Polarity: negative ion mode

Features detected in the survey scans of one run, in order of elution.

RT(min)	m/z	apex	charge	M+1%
3.15	146.942	8.2e0	-	-
3.15	209.053	6.1e0	-	-
3.16	422.046	4.8e1	-	-
3.16	101.024	7.1e0	-	-
3.17	121.025	7.1e0	-	-
3.18	611.145	1.5e1	-	-
3.21	340.984	2.4e1	-	-
3.21	401.029	2.3e1	-	-
3.21	373.034	4.1e1	-	-
3.21	223.059	2.2e1	-	-
3.24	358.027	2.8e1	-	-
3.24	119.050	1.6e1	-	-
3.24	487.030	8.1e0	-	-
3.25	679.233	2.3e1	-	-
3.25	662.175	8.1e0	-	-
3.26	193.047	4.6e1	-	-
3.26	142.950	4.1e0	-	-
3.26	103.922	1.0e1	-	-
3.28	178.980	7.1e0	-	-
3.30	755.150	6.8e0	-	-
3.31	713.226	4.9e1	-	-
3.31	767.140	3.8e1	-	-
3.31	229.014	4.1e0	-	-
3.32	713.207	3.1e1	1	53
3.32	206.970	1.2e1	-	-
3.32	134.987	1.0e1	-	-
3.32	162.984	9.1e0	-	-
3.35	784.137	3.5e1	-	-
3.35	156.894	4.1e0	-	-
3.36	714.243	8.1e0	-	-
3.38	226.878	2.9e1	-	-
3.38	587.016	2.6e1	-	-
3.38	183.013	2.0e1	-	-
3.39	997.053	2.4e1	-	-
3.40	445.828	2.2e1	-	-
3.41	529.006	4.8e1	-	-
3.41	703.058	3.2e1	-	-
3.41	247.842	2.5e1	-	-
3.41	358.022	2.1e1	-	-
3.41	332.009	1.6e1	-	-
